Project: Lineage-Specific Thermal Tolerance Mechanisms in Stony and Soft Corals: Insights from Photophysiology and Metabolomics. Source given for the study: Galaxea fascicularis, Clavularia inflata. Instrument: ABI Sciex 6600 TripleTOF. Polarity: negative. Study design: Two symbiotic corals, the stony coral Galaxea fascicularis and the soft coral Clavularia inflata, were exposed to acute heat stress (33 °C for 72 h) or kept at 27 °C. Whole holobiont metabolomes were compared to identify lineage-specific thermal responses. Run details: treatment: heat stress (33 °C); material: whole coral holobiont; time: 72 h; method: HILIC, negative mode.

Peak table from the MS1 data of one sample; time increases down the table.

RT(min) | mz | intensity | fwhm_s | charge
1.80 | 844.605 | 2.1e4 | 7 | -
1.80 | 868.640 | 2.1e4 | 5 | 1
1.80 | 872.632 | 1.9e4 | 7 | -
1.80 | 524.271 | 1.8e4 | 34 | -
1.80 | 914.649 | 1.1e4 | 6 | 1
1.80 | 552.290 | 8.1e3 | 9 | -
1.80 | 895.650 | 5.3e3 | 3 | -
1.80 | 912.624 | 4.6e3 | 7 | 1
1.80 | 911.572 | 4.5e3 | 9 | -
1.80 | 885.631 | 4.0e3 | 14 | -
1.80 | 910.557 | 3.3e3 | 20 | -
1.80 | 579.272 | 3.0e3 | 14 | -
1.80 | 276.203 | 3.0e3 | 9 | -
1.80 | 894.612 | 2.7e3 | 3 | -
1.80 | 225.112 | 2.6e3 | 13 | -
1.80 | 267.092 | 2.3e3 | 5 | -
1.80 | 542.267 | 2.2e3 | 4 | -
1.80 | 254.096 | 2.1e3 | 8 | -
1.80 | 556.378 | 1.9e3 | 11 | -
1.80 | 188.055 | 1.6e3 | 5 | -
1.81 | 413.178 | 1.7e4 | 21 | 1
1.81 | 331.189 | 1.2e4 | 3 | -
1.81 | 313.179 | 1.1e4 | 4 | -
1.81 | 900.632 | 7.4e3 | 7 | 1
1.81 | 423.197 | 5.2e3 | 11 | -
1.81 | 793.532 | 4.1e3 | 9 | -
1.81 | 287.163 | 4.1e3 | 13 | -
1.81 | 325.197 | 4.1e3 | 18 | -
1.81 | 327.216 | 3.6e3 | 9 | -
1.81 | 399.193 | 3.0e3 | 17 | -
1.81 | 243.174 | 2.5e3 | 6 | -
1.81 | 914.564 | 2.5e3 | 11 | -
1.81 | 84.009 | 1.8e3 | 5 | -
1.81 | 275.127 | 1.7e3 | 5 | -
1.82 | 305.174 | 1.7e4 | 16 | 1
1.82 | 881.629 | 5.5e3 | 6 | -
1.82 | 226.029 | 5.3e3 | 14 | -
1.82 | 806.597 | 4.2e3 | 5 | -
1.82 | 317.138 | 2.8e3 | 5 | -
1.82 | 800.530 | 2.3e3 | 9 | -
1.82 | 273.077 | 2.2e3 | 17 | -
1.83 | 886.620 | 1.2e4 | 7 | -
1.83 | 804.564 | 1.1e4 | 7 | -
1.83 | 937.553 | 9.5e3 | 8 | 1
1.83 | 368.214 | 8.6e3 | 6 | -
1.83 | 323.184 | 8.6e3 | 9 | -
1.83 | 911.564 | 6.7e3 | 17 | -
1.83 | 878.617 | 6.1e3 | 5 | 1
1.83 | 430.205 | 4.4e3 | 5 | 1
1.83 | 900.546 | 2.2e3 | 3 | -
1.84 | 373.199 | 1.3e4 | 4 | 1
1.84 | 363.179 | 1.3e4 | 27 | 1
1.84 | 768.593 | 1.1e4 | 5 | 1
1.84 | 545.289 | 8.5e3 | 3 | 1
1.84 | 523.304 | 8.0e3 | 7 | -
1.84 | 381.189 | 7.7e3 | 19 | -
1.84 | 345.168 | 7.6e3 | 22 | -
1.84 | 522.269 | 4.4e3 | 15 | -
1.84 | 892.598 | 3.6e3 | 7 | -
1.84 | 327.157 | 3.2e3 | 5 | -
1.84 | 193.086 | 3.1e3 | 5 | -
1.84 | 938.636 | 3.0e3 | 15 | -
1.84 | 197.079 | 2.8e3 | 7 | -
1.84 | 219.101 | 2.6e3 | 8 | -
1.84 | 904.575 | 2.4e3 | 13 | -
1.84 | 377.156 | 2.3e3 | 39 | -
1.84 | 369.157 | 2.0e3 | 4 | -
1.84 | 202.023 | 1.8e3 | 8 | -
1.86 | 780.586 | 1.6e4 | 11 | 1
1.86 | 817.571 | 1.5e4 | 7 | -
1.86 | 725.523 | 9.2e3 | 16 | -
1.86 | 521.280 | 8.6e3 | 12 | -
1.86 | 397.183 | 8.3e3 | 23 | 1
1.86 | 882.646 | 8.2e3 | 13 | 1
1.86 | 792.556 | 7.4e3 | 9 | 1
1.86 | 321.169 | 6.8e3 | 14 | -
1.86 | 429.050 | 4.9e3 | 35 | -
1.86 | 969.532 | 4.5e3 | 4 | -
1.86 | 387.167 | 4.3e3 | 6 | -
1.86 | 936.630 | 3.6e3 | 11 | -
1.86 | 849.461 | 3.5e3 | 7 | -
1.86 | 407.203 | 3.5e3 | 39 | -
1.86 | 405.187 | 3.0e3 | 10 | -
1.86 | 983.565 | 3.0e3 | 18 | -
1.86 | 296.078 | 2.8e3 | 9 | -
1.86 | 1061.559 | 2.5e3 | 8 | -
1.86 | 271.205 | 2.4e3 | 6 | -
1.86 | 428.189 | 2.3e3 | 26 | -
1.86 | 264.072 | 2.0e3 | 22 | -
1.86 | 235.096 | 2.0e3 | 3 | -
1.86 | 961.576 | 1.9e3 | 13 | -
1.86 | 293.136 | 1.8e3 | 11 | -
1.86 | 191.107 | 1.5e3 | 3 | -
1.87 | 850.589 | 2.2e4 | 8 | 1
1.87 | 138.022 | 1.8e4 | 9 | -
1.87 | 182.048 | 1.8e4 | 11 | 1
1.87 | 790.546 | 1.8e4 | 9 | 1
1.87 | 311.220 | 1.7e4 | 3 | -
1.87 | 896.625 | 1.2e4 | 9 | -
1.87 | 152.037 | 1.2e4 | 10 | -
1.87 | 814.591 | 1.1e4 | 4 | 1
1.87 | 959.559 | 9.9e3 | 16 | -
1.87 | 955.535 | 9.3e3 | 21 | 1
1.87 | 898.614 | 8.2e3 | 10 | 1
1.87 | 880.623 | 5.5e3 | 11 | -
1.87 | 912.569 | 5.1e3 | 14 | -
1.87 | 256.084 | 5.1e3 | 9 | -
1.87 | 894.596 | 5.0e3 | 4 | -
1.87 | 1015.554 | 4.9e3 | 18 | 1
1.87 | 379.174 | 4.7e3 | 33 | -
1.87 | 779.568 | 4.4e3 | 32 | -
1.87 | 884.624 | 4.1e3 | 7 | -
1.87 | 339.181 | 4.1e3 | 12 | -
1.87 | 996.538 | 3.8e3 | 36 | -
1.87 | 248.016 | 3.6e3 | 29 | -
1.87 | 337.163 | 3.1e3 | 35 | -
1.87 | 409.219 | 3.0e3 | 35 | -
1.87 | 788.529 | 3.0e3 | 5 | -
1.87 | 361.161 | 2.9e3 | 18 | -
1.87 | 212.059 | 2.8e3 | 9 | -
1.87 | 939.625 | 2.7e3 | 7 | -
1.87 | 376.143 | 2.4e3 | 17 | -
1.87 | 421.183 | 2.4e3 | 25 | -
1.87 | 474.257 | 2.3e3 | 28 | -
1.87 | 259.060 | 1.9e3 | 9 | -
1.87 | 137.024 | 1.7e3 | 21 | -
1.87 | 409.267 | 1.6e3 | 3 | -
1.88 | 864.570 | 1.5e4 | 7 | 1
1.88 | 786.565 | 9.7e3 | 5 | 1
1.88 | 313.236 | 8.2e3 | 3 | -
1.88 | 909.552 | 6.7e3 | 17 | -
1.88 | 273.220 | 4.3e3 | 4 | -
1.88 | 417.223 | 3.5e3 | 4 | -
1.88 | 245.032 | 1.8e3 | 8 | -
1.88 | 100.929 | 1.6e3 | 7 | -
1.89 | 365.194 | 2.4e4 | 13 | 1
1.89 | 789.542 | 1.8e4 | 7 | -
1.89 | 762.523 | 1.1e4 | 7 | 1
1.89 | 765.518 | 4.0e3 | 5 | -
1.89 | 699.352 | 3.6e3 | 13 | -
1.89 | 672.506 | 1.6e3 | 9 | -
1.90 | 396.244 | 2.1e3 | 9 | -
1.91 | 866.579 | 1.1e4 | 8 | 1
1.91 | 476.274 | 9.9e3 | 37 | 1
1.91 | 805.559 | 6.8e3 | 8 | -
1.91 | 843.571 | 4.9e3 | 5 | -
1.91 | 913.576 | 3.8e3 | 12 | -
1.91 | 709.509 | 3.8e3 | 9 | 1
1.91 | 884.511 | 3.5e3 | 7 | 1
1.91 | 679.467 | 3.4e3 | 6 | -
1.91 | 413.250 | 2.8e3 | 6 | -
1.91 | 940.602 | 2.6e3 | 4 | -
1.91 | 735.520 | 2.3e3 | 6 | -
1.91 | 329.173 | 1.8e3 | 11 | -
1.91 | 1035.544 | 1.7e3 | 5 | -
1.91 | 983.569 | 1.6e3 | 5 | -
1.91 | 629.215 | 1.6e3 | 7 | -
1.92 | 775.526 | 2.5e4 | 5 | 1
1.92 | 958.555 | 2.2e4 | 16 | -
1.92 | 812.560 | 2.0e4 | 7 | 1
1.92 | 868.590 | 2.0e4 | 7 | 1
1.92 | 840.576 | 1.4e4 | 5 | -
1.92 | 272.076 | 1.2e4 | 27 | -
1.92 | 772.550 | 1.2e4 | 7 | 1
1.92 | 910.601 | 1.1e4 | 9 | -
1.92 | 681.480 | 9.1e3 | 5 | 1
1.92 | 766.562 | 8.2e3 | 7 | 1
1.92 | 909.566 | 8.1e3 | 7 | -
1.92 | 810.561 | 7.8e3 | 7 | 1
1.92 | 908.588 | 7.6e3 | 9 | -
1.92 | 736.525 | 6.5e3 | 8 | 1
1.92 | 707.495 | 6.1e3 | 7 | 1
1.92 | 507.267 | 4.9e3 | 18 | -
1.92 | 796.544 | 4.4e3 | 11 | 1
1.92 | 740.499 | 4.1e3 | 9 | 1
1.92 | 809.576 | 3.5e3 | 7 | -
1.92 | 960.564 | 3.4e3 | 22 | -
1.92 | 323.017 | 3.3e3 | 14 | -
1.92 | 673.337 | 2.9e3 | 31 | -
1.92 | 738.511 | 2.5e3 | 11 | -
1.92 | 309.204 | 2.1e3 | 16 | -
1.92 | 308.193 | 2.1e3 | 9 | -
1.92 | 734.506 | 2.1e3 | 6 | -
1.92 | 371.184 | 2.1e3 | 9 | -
1.92 | 705.479 | 2.1e3 | 5 | -
1.92 | 380.249 | 1.9e3 | 11 | -
1.92 | 617.351 | 1.7e3 | 8 | -
1.93 | 858.603 | 2.5e4 | 14 | -
1.93 | 860.596 | 1.1e4 | 8 | -
1.93 | 862.566 | 6.0e3 | 7 | 1
1.93 | 794.556 | 5.9e3 | 9 | -
1.93 | 369.224 | 4.3e3 | 16 | -
1.93 | 167.072 | 3.8e3 | 13 | -
1.93 | 739.493 | 2.9e3 | 12 | -
1.93 | 319.152 | 2.2e3 | 23 | -
1.93 | 183.102 | 2.1e3 | 13 | -
1.95 | 1020.549 | 9.4e3 | 22 | -
1.95 | 842.580 | 9.2e3 | 7 | -
1.95 | 155.070 | 7.4e3 | 8 | -
1.95 | 911.589 | 7.4e3 | 5 | -
